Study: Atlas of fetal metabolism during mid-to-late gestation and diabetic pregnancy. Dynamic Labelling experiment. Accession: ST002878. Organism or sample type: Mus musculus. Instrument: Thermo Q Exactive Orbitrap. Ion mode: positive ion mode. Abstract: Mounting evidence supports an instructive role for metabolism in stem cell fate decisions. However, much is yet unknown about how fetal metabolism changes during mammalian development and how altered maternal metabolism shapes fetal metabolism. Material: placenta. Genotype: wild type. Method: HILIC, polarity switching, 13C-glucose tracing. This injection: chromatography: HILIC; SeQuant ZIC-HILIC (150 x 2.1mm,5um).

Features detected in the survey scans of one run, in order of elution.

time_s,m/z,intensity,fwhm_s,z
655,168.9891,5.2e3,25,-
655,284.8874,3.6e3,76,-
655,639.0848,3.2e3,17,-
655,185.1168,3.1e3,48,-
655,203.0521,2.9e3,25,-
655,85.0763,2.6e3,24,-
659,161.1280,1.4e4,45,-
659,332.9108,4.3e3,25,-
659,124.1119,4.2e3,171,-
659,215.1017,2.6e3,35,-
659,247.9637,2.3e3,46,-
662,204.1468,1.5e4,18,-
662,158.1283,9.6e3,18,-
662,353.0016,6.5e3,18,-
662,141.1018,3.3e3,127,-
662,213.1838,2.8e3,49,-
662,304.8803,2.6e3,21,-
662,404.8566,2.4e3,21,-
666,266.8958,9.1e3,110,-
666,266.9134,9.0e3,127,-
666,203.1577,5.9e3,14,-
669,242.8774,4.6e3,107,-
669,204.9219,4.6e3,110,-
669,83.0858,3.8e3,204,-
669,306.9058,2.9e3,18,-
669,243.9355,2.6e3,21,-
669,165.0905,2.3e3,28,-
673,140.0369,4.9e3,28,-
673,218.1491,4.9e3,21,-
673,253.1785,2.3e3,35,-
673,105.0699,2.0e3,21,-
676,301.1509,2.9e4,21,-
676,459.6151,1.7e4,10,-
676,250.0372,1.3e4,24,-
676,444.2683,6.0e3,24,-
676,122.0266,5.6e3,28,-
676,323.1329,4.7e3,14,-
676,115.1229,4.1e3,120,-
680,213.1198,1.2e4,17,-
680,163.1072,6.0e3,28,-
680,162.9065,3.8e3,21,-
680,133.1008,3.3e3,147,-
683,115.0865,7.4e4,24,1
683,405.0075,3.0e4,14,-
683,499.0775,1.9e4,14,-
683,279.6849,1.5e4,28,2
683,155.0784,1.3e4,24,-
683,603.0206,1.3e4,17,-
683,598.0652,1.2e4,14,-
683,177.0604,9.9e3,21,-
683,625.0027,9.8e3,17,-
683,70.0656,6.0e3,28,-
683,646.9847,5.9e3,14,-
683,224.8802,5.8e3,35,-
683,217.0527,4.2e3,14,-
683,186.1847,3.0e3,59,-
683,85.0763,2.2e3,18,-
687,545.9773,2.6e4,18,-
687,567.9592,1.8e4,14,-
687,589.9412,1.0e4,18,-
687,709.7868,4.7e3,76,-
687,611.9222,4.7e3,14,-
687,125.0819,2.4e3,45,-
687,170.0807,2.2e3,35,-
690,145.1331,1.3e4,24,-
690,239.1127,8.9e3,21,-
690,203.1750,3.8e3,14,-
690,300.2003,3.2e3,21,-
690,99.0442,2.9e3,46,-
694,341.0016,1.7e4,17,-
694,215.0760,6.1e3,367,-
694,124.0966,3.0e3,79,-
694,314.1777,2.7e3,18,-
697,138.0545,6.4e3,135,-
697,292.8748,5.9e3,55,-
697,280.2623,4.9e3,66,-
697,292.0343,3.7e3,38,-
697,199.0956,2.7e3,69,-
697,123.9642,2.5e3,27,-
701,144.9270,6.8e4,127,-
701,226.9035,2.0e4,117,-
701,288.2268,1.3e4,14,-
701,264.8881,5.9e3,111,-
701,350.2267,4.7e3,17,-
701,398.8383,3.8e3,55,-
701,244.8694,2.7e3,13,-
701,245.1484,2.5e3,31,-
701,128.9582,2.5e3,55,-
704,175.1435,1.2e4,20,-
704,304.8980,8.2e3,117,-
704,233.1484,6.6e3,14,-
704,140.9586,6.6e3,69,-
704,332.8671,6.2e3,83,-
704,406.2008,5.3e3,168,-
704,160.9009,5.2e3,114,-
704,265.9171,3.1e3,55,-
704,128.0815,2.9e3,24,-
704,120.0807,2.6e3,27,-
704,126.0659,2.3e3,34,-
707,130.0859,6.8e4,17,-
